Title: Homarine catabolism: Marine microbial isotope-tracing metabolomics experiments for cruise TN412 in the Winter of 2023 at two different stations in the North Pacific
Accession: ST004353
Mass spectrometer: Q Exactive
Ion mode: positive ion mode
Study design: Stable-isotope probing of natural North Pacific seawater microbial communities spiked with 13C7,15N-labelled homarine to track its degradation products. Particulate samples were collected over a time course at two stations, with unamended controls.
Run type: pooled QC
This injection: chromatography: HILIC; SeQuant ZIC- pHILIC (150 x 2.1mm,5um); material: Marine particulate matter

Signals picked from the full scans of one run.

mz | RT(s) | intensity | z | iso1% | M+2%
97.029 | 2 | 4.9e5 | - | - | -
158.027 | 3 | 8.0e6 | 1 | 7 | 4
141.001 | 3 | 2.6e6 | 1 | 7 | 5
91.055 | 3 | 1.9e6 | - | - | -
77.039 | 3 | 8.5e5 | 1 | 10 | -
95.050 | 4 | 1.5e6 | - | - | -
60.045 | 5 | 2.1e6 | - | - | -
74.061 | 5 | 1.3e6 | - | - | -
99.056 | 5 | 5.2e5 | - | - | -
231.116 | 6 | 4.9e6 | - | - | -
118.065 | 6 | 1.0e6 | - | - | -
84.056 | 6 | 1.0e6 | - | - | -
98.072 | 6 | 8.0e5 | - | - | -
61.040 | 6 | 4.6e5 | - | - | -
111.092 | 7 | 2.2e7 | - | - | -
139.123 | 7 | 9.1e6 | - | - | -
132.102 | 7 | 6.5e6 | - | - | -
114.092 | 7 | 2.5e6 | - | - | -
99.092 | 7 | 9.2e5 | - | - | -
130.087 | 7 | 9.0e5 | - | - | -
259.148 | 7 | 6.4e5 | - | - | -
72.081 | 8 | 5.2e7 | 1 | 4 | -
74.097 | 8 | 4.0e7 | 1 | 4 | -
115.123 | 8 | 1.7e7 | - | - | -
113.108 | 8 | 1.4e7 | - | - | -
168.946 | 8 | 1.1e7 | - | - | -
116.107 | 8 | 8.3e6 | - | - | -
157.134 | 8 | 7.4e6 | - | - | -
402.883 | 8 | 2.5e6 | - | - | -
446.847 | 8 | 2.1e6 | - | - | -
70.066 | 8 | 2.0e6 | - | - | -
87.092 | 8 | 1.9e6 | - | - | -
548.866 | 8 | 1.4e6 | - | - | -
252.928 | 8 | 1.3e6 | - | - | -
570.848 | 8 | 1.2e6 | - | - | -
486.839 | 8 | 1.0e6 | - | - | -
129.957 | 8 | 1.0e6 | - | - | -
694.849 | 8 | 7.7e5 | - | - | -
508.847 | 8 | 7.2e5 | - | - | -
100.113 | 8 | 6.7e5 | - | - | -
614.812 | 8 | 4.8e5 | - | - | -
314.903 | 8 | 4.7e5 | - | - | -
464.883 | 9 | 1.7e6 | - | - | -
676.812 | 9 | 4.7e5 | - | - | -
424.865 | 10 | 1.6e6 | - | - | -
358.893 | 10 | 4.7e5 | - | - | -
738.813 | 10 | 4.7e5 | - | - | -
128.954 | 11 | 8.7e7 | - | - | -
234.918 | 11 | 2.1e7 | - | - | -
274.910 | 11 | 1.5e7 | 1 | 3 | -
62.982 | 11 | 9.6e6 | - | - | -
318.900 | 11 | 4.3e6 | - | - | -
380.875 | 11 | 3.3e6 | 1 | 4 | 4
296.918 | 11 | 3.0e6 | - | - | -
380.901 | 11 | 1.8e6 | - | - | -
526.884 | 11 | 1.8e6 | - | - | -
716.831 | 11 | 1.0e6 | 1 | 14 | -
552.811 | 11 | 8.5e5 | - | - | -
610.866 | 11 | 8.3e5 | - | - | -
397.166 | 11 | 7.9e5 | 1 | 14 | -
369.135 | 11 | 7.0e5 | - | - | -
358.919 | 11 | 6.5e5 | - | - | -
778.831 | 11 | 4.5e5 | - | - | -
530.831 | 11 | 4.5e5 | - | - | -
95.086 | 12 | 2.0e6 | - | - | -
212.936 | 12 | 1.1e6 | - | - | -
208.939 | 13 | 9.7e5 | - | - | -
64.017 | 14 | 2.1e6 | - | - | -
800.813 | 14 | 8.4e5 | - | - | -
70.066 | 15 | 1.0e6 | 1 | 8 | -
96.081 | 18 | 1.8e6 | - | - | -
114.092 | 20 | 9.9e5 | - | - | -
98.072 | 28 | 8.9e5 | - | - | -
98.072 | 33 | 1.1e6 | - | - | -
98.097 | 37 | 4.5e5 | - | - | -
114.092 | 45 | 5.6e5 | - | - | -
92.037 | 50 | 9.5e5 | - | - | -
118.065 | 50 | 8.5e5 | - | - | -
94.046 | 60 | 5.2e5 | - | - | -
296.046 | 63 | 8.5e6 | 1 | 4 | -
341.104 | 63 | 1.2e6 | 1 | 8 | -
269.035 | 63 | 9.9e5 | 1 | 4 | -
98.072 | 63 | 9.7e5 | - | - | -
94.046 | 65 | 4.9e5 | - | - | -
98.072 | 74 | 1.1e6 | - | - | -
112.087 | 74 | 4.6e5 | - | - | -
101.071 | 74 | 4.5e5 | - | - | -
568.297 | 75 | 6.1e5 | 1 | 28 | 9
243.183 | 78 | 1.3e6 | 2 | 31 | -
432.239 | 85 | 1.0e6 | 1 | 28 | 8
320.171 | 88 | 8.7e5 | 1 | 14 | -
314.269 | 88 | 4.5e5 | 1 | 19 | -
99.045 | 96 | 5.0e5 | 1 | 10 | -
266.160 | 97 | 1.1e6 | 1 | 12 | -
274.274 | 97 | 1.0e6 | 1 | 19 | -
249.134 | 97 | 1.0e6 | 1 | 13 | -
294.191 | 97 | 6.2e5 | 1 | 10 | -
163.133 | 98 | 8.1e5 | - | - | -
118.065 | 99 | 8.5e5 | - | - | -
311.222 | 101 | 7.1e5 | - | - | -
198.185 | 103 | 5.9e5 | 1 | 14 | -
343.137 | 104 | 6.5e5 | 1 | 16 | -
366.213 | 104 | 6.3e5 | 1 | 21 | -
338.181 | 105 | 3.0e6 | 1 | 16 | 2
118.065 | 105 | 8.5e5 | - | - | -
290.269 | 106 | 6.3e5 | - | - | -
284.171 | 110 | 5.1e5 | 1 | 13 | -
267.144 | 111 | 5.4e5 | 1 | 11 | 5
98.072 | 114 | 2.8e6 | - | - | -
112.087 | 114 | 2.1e6 | - | - | -
101.071 | 114 | 1.2e6 | - | - | -
140.082 | 114 | 9.3e5 | - | - | -
122.072 | 114 | 9.2e5 | - | - | -
110.072 | 114 | 7.9e5 | - | - | -
137.082 | 114 | 7.7e5 | - | - | -
111.092 | 114 | 6.2e5 | - | - | -
136.087 | 114 | 5.7e5 | - | - | -
151.098 | 114 | 5.7e5 | - | - | -
154.098 | 114 | 4.8e5 | - | - | -
226.180 | 115 | 6.1e5 | 1 | 15 | -
300.202 | 115 | 4.6e5 | 1 | 13 | -
239.149 | 121 | 7.5e5 | 1 | 12 | -
302.196 | 125 | 3.6e6 | 1 | 16 | 2
114.092 | 126 | 2.9e6 | 1 | 6 | -
195.123 | 128 | 2.2e7 | 1 | 8 | 1
240.181 | 128 | 3.5e6 | 1 | 11 | -
212.149 | 128 | 3.3e6 | 1 | 9 | -
217.105 | 128 | 2.3e6 | 1 | 7 | -
133.086 | 128 | 6.5e5 | 1 | 7 | -
202.180 | 135 | 1.5e7 | 1 | 11 | -
227.176 | 135 | 7.6e5 | 1 | 13 | -
126.055 | 135 | 7.4e5 | 1 | 7 | -
151.097 | 137 | 3.5e6 | 1 | 6 | -
168.123 | 137 | 1.4e6 | 1 | 6 | -
284.197 | 137 | 6.1e5 | 1 | 13 | -
247.167 | 138 | 1.5e6 | 1 | 13 | -
124.087 | 138 | 1.1e6 | 1 | 6 | -
239.139 | 138 | 9.3e5 | 1 | 15 | -
280.176 | 138 | 6.3e5 | - | - | -
217.107 | 139 | 6.6e5 | 1 | 10 | -
284.171 | 142 | 1.3e6 | 1 | 12 | 2
267.144 | 142 | 7.2e5 | 1 | 15 | -
118.065 | 145 | 9.8e5 | - | - | -
98.072 | 150 | 1.2e6 | - | - | -
96.045 | 153 | 1.5e6 | 1 | 6 | -
118.065 | 155 | 9.5e5 | - | - | -
98.072 | 157 | 1.6e6 | - | - | -
123.056 | 167 | 1.2e6 | 1 | 7 | -
118.065 | 174 | 8.8e5 | - | - | -
123.041 | 177 | 4.9e5 | - | - | -
118.065 | 182 | 7.9e5 | - | - | -
118.065 | 186 | 8.6e5 | - | - | -
98.072 | 188 | 1.3e6 | - | - | -
148.097 | 189 | 1.7e6 | 1 | 7 | -
130.086 | 192 | 2.1e6 | 1 | 7 | -
118.065 | 215 | 8.4e5 | - | - | -
101.071 | 219 | 4.4e5 | - | - | -
112.087 | 223 | 6.1e5 | - | - | -
252.109 | 235 | 6.1e5 | - | - | -
98.072 | 241 | 3.2e6 | 1 | 4 | -
112.087 | 241 | 1.7e6 | - | - | -
101.071 | 241 | 1.4e6 | - | - | -
150.113 | 241 | 1.1e6 | 1 | 8 | -
124.087 | 241 | 8.3e5 | 1 | 6 | -
110.072 | 241 | 7.3e5 | - | - | -
140.082 | 241 | 6.7e5 | - | - | -
122.072 | 241 | 6.1e5 | - | - | -
94.046 | 241 | 5.7e5 | - | - | -
137.082 | 241 | 5.4e5 | - | - | -
95.086 | 242 | 5.3e6 | 1 | 7 | -
121.040 | 243 | 5.3e5 | 1 | 7 | -
98.072 | 244 | 1.4e6 | - | - | -
114.092 | 253 | 4.6e5 | - | - | -
118.065 | 256 | 9.6e5 | - | - | -
98.072 | 257 | 1.2e6 | - | - | -
112.087 | 257 | 7.1e5 | - | - | -
98.072 | 266 | 1.3e6 | - | - | -
265.004 | 266 | 4.8e5 | - | - | -
118.065 | 274 | 9.0e5 | - | - | -
124.040 | 275 | 3.1e6 | - | - | -
272.970 | 282 | 4.5e5 | - | - | -
214.065 | 290 | 7.1e5 | - | - | -
118.065 | 299 | 9.8e5 | - | - | -
124.087 | 301 | 5.3e5 | - | - | -
114.092 | 305 | 4.4e5 | - | - | -
92.037 | 307 | 9.6e5 | - | - | -
268.104 | 309 | 3.8e6 | 1 | 12 | 1
118.065 | 311 | 9.6e5 | - | - | -
118.065 | 319 | 8.9e5 | - | - | -
136.062 | 320 | 7.4e6 | 1 | 6 | 1
137.059 | 320 | 4.4e5 | 1 | 18 | 6
112.087 | 323 | 9.8e5 | 1 | 5 | -
101.071 | 323 | 6.3e5 | - | - | -
110.072 | 323 | 5.5e5 | - | - | -
140.082 | 323 | 4.9e5 | - | - | -
338.342 | 325 | 8.2e5 | - | - | -
118.065 | 332 | 8.3e5 | - | - | -
122.072 | 339 | 5.3e5 | - | - | -
118.065 | 340 | 8.4e5 | - | - | -
107.967 | 341 | 8.3e5 | - | - | -
112.087 | 341 | 7.2e5 | 1 | 5 | -
98.072 | 345 | 2.1e6 | 1 | 4 | -
74.097 | 354 | 6.4e5 | - | - | -
118.065 | 356 | 8.8e5 | - | - | -
144.069 | 364 | 1.2e6 | - | - | -
154.053 | 364 | 6.2e5 | 1 | 5 | -
234.918 | 370 | 5.2e5 | - | - | -
112.112 | 371 | 5.8e7 | - | - | -
276.196 | 371 | 7.7e5 | - | - | -
114.092 | 374 | 4.5e5 | - | - | -
113.116 | 377 | 4.6e6 | - | - | -
139.052 | 378 | 7.0e5 | 1 | 14 | 19
94.066 | 379 | 5.0e5 | 1 | 7 | -
138.055 | 380 | 5.2e7 | 1 | 8 | -
143.066 | 380 | 1.6e6 | - | - | -
144.075 | 380 | 1.5e6 | - | - | -
101.083 | 380 | 6.0e5 | - | - | -
142.062 | 380 | 5.1e5 | - | - | -
145.072 | 381 | 2.0e7 | - | - | -
144.069 | 381 | 4.5e6 | - | - | -
239.139 | 391 | 6.9e5 | - | - | -
247.167 | 391 | 4.9e5 | - | - | -
98.072 | 393 | 1.6e6 | - | - | -
120.081 | 393 | 6.2e5 | 1 | 12 | -
61.040 | 394 | 9.8e5 | - | - | -
166.086 | 395 | 6.3e5 | - | - | -
95.061 | 398 | 4.7e5 | 1 | 7 | -
98.072 | 400 | 5.3e6 | 1 | 4 | -
112.087 | 400 | 3.7e6 | 1 | 7 | -
101.071 | 400 | 2.4e6 | 1 | 5 | -
122.072 | 400 | 1.6e6 | 1 | 6 | 3
110.072 | 400 | 1.5e6 | - | - | -
140.082 | 400 | 1.4e6 | 1 | 5 | -
137.082 | 400 | 1.3e6 | 1 | 8 | 18
124.087 | 400 | 1.3e6 | - | - | -
151.098 | 400 | 9.2e5 | 1 | 6 | -
136.087 | 400 | 8.3e5 | 1 | 7 | 12
123.067 | 400 | 8.1e5 | 1 | 7 | -
154.098 | 400 | 7.5e5 | 1 | 8 | -
84.056 | 400 | 7.4e5 | - | - | -
102.067 | 400 | 6.7e5 | - | - | -
179.093 | 400 | 6.4e5 | 1 | 9 | -
149.082 | 400 | 5.9e5 | - | - | -
125.071 | 400 | 5.8e5 | - | - | -
126.066 | 400 | 5.5e5 | - | - | -
164.093 | 400 | 5.3e5 | - | - | -
99.067 | 400 | 5.3e5 | - | - | -
165.114 | 400 | 5.2e5 | - | - | -
155.093 | 400 | 5.0e5 | - | - | -
193.109 | 400 | 5.0e5 | - | - | -
99.056 | 400 | 4.9e5 | - | - | -
152.082 | 400 | 4.7e5 | - | - | -
167.093 | 400 | 4.6e5 | - | - | -
178.109 | 400 | 4.5e5 | - | - | -
108.056 | 400 | 4.4e5 | - | - | -
163.098 | 401 | 6.2e5 | - | - | -
220.119 | 401 | 4.6e5 | - | - | -
112.087 | 413 | 1.7e6 | - | - | -
192.123 | 415 | 4.7e5 | 1 | 9 | -
95.061 | 417 | 5.0e5 | - | - | -
120.102 | 424 | 4.8e5 | 1 | 6 | -
98.072 | 426 | 9.9e6 | 1 | 4 | -
112.087 | 426 | 7.9e6 | 1 | 6 | -
101.071 | 426 | 5.2e6 | 1 | 5 | -
110.072 | 426 | 2.7e6 | 1 | 5 | 4
122.072 | 426 | 2.6e6 | 1 | 5 | -
124.087 | 426 | 2.5e6 | 1 | 7 | 2
140.082 | 426 | 2.5e6 | 1 | 5 | -
137.082 | 426 | 2.3e6 | 1 | 5 | 19
83.061 | 426 | 1.8e6 | - | - | -
151.098 | 426 | 1.7e6 | 1 | 6 | 5
136.087 | 426 | 1.7e6 | 1 | 7 | 8
154.098 | 426 | 1.5e6 | 1 | 9 | -
102.067 | 426 | 1.4e6 | - | - | -
125.082 | 426 | 1.2e6 | 1 | 5 | -
95.061 | 426 | 1.1e6 | - | - | -
62.983 | 426 | 1.1e6 | - | - | -
179.093 | 426 | 1.1e6 | - | - | -
123.067 | 426 | 1.1e6 | - | - | -
155.093 | 426 | 1.0e6 | - | - | -
163.098 | 426 | 1.0e6 | 1 | 9 | 4
111.092 | 426 | 1.0e6 | - | - | -
149.082 | 426 | 1.0e6 | 1 | 8 | 12
117.066 | 426 | 9.8e5 | - | - | -
169.109 | 426 | 9.6e5 | - | - | -
126.066 | 426 | 9.6e5 | - | - | -
99.067 | 426 | 9.1e5 | - | - | -
165.114 | 426 | 8.8e5 | - | - | -
113.071 | 426 | 8.8e5 | - | - | -
125.071 | 426 | 8.7e5 | 1 | 9 | 8
208.119 | 426 | 8.5e5 | - | - | -
139.098 | 426 | 8.5e5 | - | - | -
193.109 | 426 | 8.0e5 | 1 | 8 | -
178.109 | 426 | 8.0e5 | - | - | -
130.098 | 426 | 8.0e5 | - | - | -
126.103 | 426 | 7.7e5 | - | - | -
99.056 | 426 | 7.6e5 | - | - | -
181.109 | 426 | 7.6e5 | - | - | -
167.093 | 426 | 7.5e5 | - | - | -
164.093 | 426 | 7.4e5 | 1 | 6 | -
190.108 | 426 | 7.3e5 | 1 | 10 | -
128.082 | 426 | 7.2e5 | - | - | -
220.119 | 426 | 7.1e5 | - | - | -
152.082 | 426 | 6.9e5 | - | - | -
115.087 | 426 | 6.9e5 | - | - | -
166.098 | 426 | 6.9e5 | - | - | -
217.120 | 426 | 6.8e5 | - | - | -
116.082 | 426 | 6.7e5 | - | - | -
170.093 | 426 | 6.5e5 | - | - | -
168.113 | 426 | 6.1e5 | - | - | -
131.082 | 426 | 6.0e5 | - | - | -
87.092 | 426 | 6.0e5 | - | - | -
89.072 | 426 | 5.8e5 | - | - | -
145.097 | 426 | 5.8e5 | - | - | -
138.066 | 426 | 5.7e5 | - | - | -
114.067 | 426 | 5.6e5 | - | - | -
150.103 | 426 | 5.6e5 | - | - | -
138.103 | 426 | 5.5e5 | - | - | -
148.087 | 426 | 5.5e5 | - | - | -
113.082 | 426 | 5.3e5 | - | - | -
177.114 | 426 | 5.2e5 | - | - | -
111.056 | 426 | 5.0e5 | - | - | -
207.124 | 426 | 5.0e5 | - | - | -
127.087 | 426 | 4.9e5 | - | - | -
206.104 | 426 | 4.9e5 | - | - | -
142.098 | 426 | 4.9e5 | - | - | -
100.051 | 426 | 4.9e5 | - | - | -
75.056 | 426 | 4.6e5 | - | - | -
197.104 | 426 | 4.6e5 | - | - | -
86.061 | 426 | 4.5e5 | - | - | -
216.125 | 426 | 4.5e5 | - | - | -
84.056 | 426 | 8.5e5 | - | - | -
194.104 | 426 | 6.9e5 | - | - | -
175.098 | 426 | 6.7e5 | - | - | -
202.109 | 426 | 5.4e5 | - | - | -
108.056 | 426 | 5.1e5 | - | - | -
137.046 | 435 | 2.6e6 | 1 | 6 | -
159.028 | 436 | 5.7e5 | 1 | 6 | -
112.051 | 438 | 1.2e6 | - | - | -
118.065 | 438 | 8.2e5 | - | - | -
144.102 | 440 | 1.9e6 | 1 | 8 | -
150.113 | 440 | 6.2e5 | 1 | 8 | -
98.072 | 441 | 6.3e6 | 1 | 4 | -
112.087 | 441 | 4.2e6 | 1 | 4 | -
101.071 | 441 | 3.1e6 | 1 | 5 | -
140.082 | 441 | 1.7e6 | 1 | 5 | -
110.072 | 441 | 1.5e6 | 1 | 6 | -
122.072 | 441 | 1.5e6 | 1 | 7 | -
124.087 | 441 | 1.4e6 | - | - | -
137.082 | 441 | 1.4e6 | - | - | -
151.098 | 441 | 9.7e5 | - | - | -
136.087 | 441 | 9.0e5 | 1 | 4 | -
102.067 | 441 | 8.4e5 | - | - | -
154.098 | 441 | 8.2e5 | - | - | -
123.067 | 441 | 8.1e5 | - | - | -
125.082 | 441 | 7.5e5 | - | - | -
179.093 | 441 | 6.9e5 | - | - | -
84.056 | 441 | 6.4e5 | - | - | -
163.098 | 441 | 6.3e5 | - | - | -
99.067 | 441 | 6.3e5 | - | - | -
155.093 | 441 | 6.0e5 | - | - | -
149.082 | 441 | 5.9e5 | - | - | -
117.066 | 441 | 5.5e5 | - | - | -
193.109 | 441 | 5.4e5 | - | - | -
126.066 | 441 | 5.4e5 | - | - | -
169.109 | 441 | 5.3e5 | - | - | -
125.071 | 441 | 5.2e5 | - | - | -
164.093 | 441 | 5.1e5 | - | - | -
165.114 | 441 | 5.0e5 | - | - | -
113.071 | 441 | 4.8e5 | - | - | -
194.104 | 441 | 4.7e5 | - | - | -
152.082 | 441 | 4.7e5 | - | - | -
130.098 | 441 | 4.6e5 | - | - | -
170.093 | 441 | 4.6e5 | - | - | -
167.093 | 441 | 4.6e5 | - | - | -
208.120 | 441 | 4.6e5 | - | - | -
178.109 | 441 | 4.5e5 | - | - | -
175.098 | 441 | 4.4e5 | - | - | -
126.103 | 441 | 4.4e5 | - | - | -
128.082 | 441 | 4.4e5 | - | - | -
139.098 | 441 | 4.4e5 | - | - | -
115.087 | 441 | 4.3e5 | - | - | -
133.105 | 445 | 4.6e5 | 1 | 6 | -
132.102 | 449 | 6.2e6 | - | - | -
127.073 | 451 | 8.0e5 | - | - | -
98.072 | 451 | 8.5e6 | 1 | 4 | -
112.087 | 451 | 7.5e6 | - | - | -
101.071 | 451 | 5.3e6 | 1 | 4 | -
140.082 | 451 | 2.4e6 | - | - | -
110.072 | 451 | 2.4e6 | - | - | -
137.082 | 451 | 2.4e6 | 1 | 9 | 16
122.072 | 451 | 2.3e6 | - | - | -
124.087 | 451 | 2.3e6 | - | - | -
151.098 | 451 | 1.6e6 | - | - | -
136.087 | 451 | 1.4e6 | - | - | -
154.098 | 451 | 1.4e6 | - | - | -
102.067 | 451 | 1.3e6 | - | - | -
125.082 | 451 | 1.1e6 | - | - | -
123.067 | 451 | 1.1e6 | - | - | -
95.061 | 451 | 1.0e6 | - | - | -
